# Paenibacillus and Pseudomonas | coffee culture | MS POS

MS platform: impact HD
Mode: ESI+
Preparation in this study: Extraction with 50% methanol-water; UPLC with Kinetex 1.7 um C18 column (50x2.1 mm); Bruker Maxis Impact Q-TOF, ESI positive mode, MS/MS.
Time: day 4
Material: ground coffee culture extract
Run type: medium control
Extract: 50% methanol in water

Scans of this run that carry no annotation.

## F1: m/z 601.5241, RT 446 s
601.5262 100
599.5273 3
521.2567 3
520.2637 19
519.2562 88
460.1744 3
284.8017 4
283.1057 3
266.8712 4
237.0122 7
195.0555 3
185.8599 2
184.8606 15
175.0012 4
162.9642 2
160.9867 2
156.9525 3
104.9474 3

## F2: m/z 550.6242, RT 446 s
550.6245 100
548.3295 3
547.3721 3
399.0540 3
347.7764 3
346.7816 4
336.9128 3
318.9088 3
298.3330 3
251.1170 3
237.0083 4
196.9683 3
184.8600 13
156.9537 5
134.9647 5
123.0041 3
120.9469 3
107.9250 3

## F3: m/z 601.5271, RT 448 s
601.5278 100
599.4935 8
598.4745 3
579.9180 5
545.3310 3
521.2624 6
520.2618 23
519.2548 100
399.0725 4
337.0947 4
277.1581 3
268.9797 4
223.0736 3
186.9667 6
184.8595 10
160.9882 6
132.9525 3
123.0017 5

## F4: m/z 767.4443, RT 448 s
765.4681 5
764.4341 5
687.4445 9
686.4365 38
685.4368 100
587.5615 4
520.2586 6
519.2583 16
405.0635 4
399.0598 4
268.9779 4
186.9664 5
184.8591 5
160.0044 5
134.9613 4
123.0012 4
104.9496 6
100.0652 6

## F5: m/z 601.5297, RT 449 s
601.5273 100
599.5146 7
598.4694 3
579.9362 3
521.2684 4
520.2639 27
519.2584 90
282.8700 3
237.0113 3
186.9692 4
184.8620 8
176.0375 3
175.0029 4
162.9647 6
160.0059 4
134.9657 5
107.9255 4
104.9523 5

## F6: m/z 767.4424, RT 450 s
765.5361 5
765.4462 10
765.0106 5
687.4463 9
686.4417 50
685.5117 10
685.4410 100
683.2615 6
520.2609 9
519.2499 9
449.2808 5
200.8370 6
156.9544 5
134.9701 5
104.9493 8
102.0826 5
100.0671 7

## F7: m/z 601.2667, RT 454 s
601.2692 3
599.5365 5
599.4698 5
598.4774 3
521.2602 7
520.2601 32
519.2575 100
419.1158 3
395.2228 3
337.0988 4
268.9849 4
266.8707 4
186.9677 8
184.8644 4
176.0359 3
175.0038 3
160.9847 6
120.9464 4

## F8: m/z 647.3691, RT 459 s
647.3678 100
645.5579 2
645.3546 2
644.4051 2
587.5520 4
237.0094 3
228.9635 3
206.9972 2
197.0538 2
186.9661 3
184.8602 4
182.0606 2
134.9650 3
120.9478 3
104.9495 6
102.9700 2

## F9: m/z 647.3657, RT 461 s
647.3666 100
645.3519 3
644.6018 2
644.5555 2
588.5523 2
587.5654 3
587.5034 1
585.5227 2
527.2253 2
399.0480 2
329.1515 1
266.8772 2
237.0193 1
225.0377 1
191.0017 2
184.8654 2
162.0196 2
134.9638 2

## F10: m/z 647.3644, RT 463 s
647.3652 100
645.5502 1
645.4964 1
644.5361 1
608.4186 1
587.5437 2
563.3460 1
343.2080 1
337.1039 3
195.0758 1
184.8579 1
160.9862 1
104.9499 1

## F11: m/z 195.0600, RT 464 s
195.0606 25
154.0269 1
139.0343 4
138.0299 100
123.0037 10
110.0300 19
108.9967 3
107.0322 2
98.0505 2
83.0105 6

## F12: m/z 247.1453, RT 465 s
167.9801 5
165.0805 11
162.9662 7
148.0516 34
125.0499 6
124.0483 100
107.0168 10
104.9500 5
65.9800 5

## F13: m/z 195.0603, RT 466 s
195.0600 34
140.0362 2
139.0333 11
138.0296 100
135.0562 2
123.0019 11
111.0155 3
110.0288 21
108.9979 2
108.0355 2
96.9926 2
83.0127 4
68.9933 4

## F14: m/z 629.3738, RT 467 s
629.3732 100
627.5448 10
626.2924 6
237.0092 8
196.0684 4
186.9661 7
184.8590 7
162.8721 4
132.9510 5
104.9478 5

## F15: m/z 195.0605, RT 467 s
195.0592 22
139.0328 8
138.0305 100
123.0026 19
110.0299 22
108.9963 4
83.0099 4
68.9937 3
67.9840 3

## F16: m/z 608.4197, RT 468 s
608.4189 100
606.3880 2
606.3157 2
605.3817 2
310.2966 2
299.2849 3
283.2893 2
282.2642 2
237.0106 2
209.0788 2
196.9663 3
186.9645 3
160.9882 3
156.9578 4
104.9497 3

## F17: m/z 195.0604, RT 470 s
195.0613 21
139.0336 8
138.0297 100
123.0042 9
110.0305 22
107.0322 2
91.0089 2
83.0133 5
80.9965 2

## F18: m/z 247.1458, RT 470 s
165.0838 8
162.9658 7
148.0518 15
125.0496 8
124.0480 100
107.9295 5
107.0176 10
104.9511 10
80.9002 6

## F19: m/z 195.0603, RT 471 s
195.0602 30
139.0319 5
138.0299 100
136.0125 2
123.0039 18
111.0144 3
110.0294 18
108.9983 5
83.0116 5
71.9292 2
68.9926 2

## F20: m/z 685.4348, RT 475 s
685.4357 100
519.2527 2

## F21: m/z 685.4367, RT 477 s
685.4363 100
519.2589 1

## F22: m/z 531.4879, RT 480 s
531.4846 100
529.2775 4
196.9672 5
186.9666 10
184.8607 7
175.0057 5
160.9873 4
123.0026 6
120.9489 6
104.9506 10

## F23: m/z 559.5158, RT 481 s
559.5153 100
557.4932 4
557.3823 2
519.2546 3
314.9898 1
258.9940 1
228.9617 3
218.9996 2
184.8595 3
155.9795 1
138.9499 1
134.9665 2
120.9352 1
104.9500 2

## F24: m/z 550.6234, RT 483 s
550.6257 100
548.5861 3
548.3303 2
548.2917 2
547.3339 2
399.0575 2
298.3286 3
259.1098 2
223.0699 2
209.9170 2
186.9721 3
184.8603 5
176.9812 2
134.9666 7
104.9485 2

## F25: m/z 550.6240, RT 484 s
550.6254 100
548.6149 2
548.2669 3
547.2882 3
399.0542 3
329.1187 2
323.1449 2
298.3313 3
256.2375 2
218.9975 2
186.9650 2
176.0371 3
156.9561 2
134.9629 3
107.9260 2
104.9481 4

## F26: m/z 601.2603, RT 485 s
599.5391 11
599.5050 6
599.4412 5
599.2794 5
585.5261 6
521.2618 10
520.2635 28
519.2567 100
337.0999 4
265.1689 4
195.0657 5
186.9707 5
184.8601 5
175.0030 4
160.9825 4
134.9630 5
120.9492 5
64.9243 3

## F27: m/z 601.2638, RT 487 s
599.5474 12
598.3237 5
520.2604 37
519.2572 100
459.1248 5
320.2372 4
244.9344 5
237.0127 6
202.9486 4
186.9612 11
162.0171 7
123.0037 6
120.9458 5
104.9475 7

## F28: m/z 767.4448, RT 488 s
765.4347 3
704.4751 2
688.4539 3
687.4491 12
686.4417 53
685.4384 100
683.6488 2
520.2599 3
519.2630 6
369.0404 2
255.0997 3
237.0098 3
184.8585 3
175.0024 2
123.0022 2
104.9492 4
102.0837 4
100.0694 3

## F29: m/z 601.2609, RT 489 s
599.5314 11
599.4410 5
599.3351 5
599.2633 3
585.5328 3
521.2590 5
520.2637 26
519.2582 100
517.2612 3
333.0053 3
239.0347 4
224.0740 3
205.0179 5
197.0582 5
175.0034 5
172.9476 3
160.9877 4
120.9530 4

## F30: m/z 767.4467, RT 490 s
765.6132 2
765.4020 2
688.4465 2
687.4491 20
686.4431 47
685.4396 100
685.3685 2
519.2596 3
337.1020 2
337.0585 2
268.9756 2
237.0145 2
104.9496 2
100.0686 3
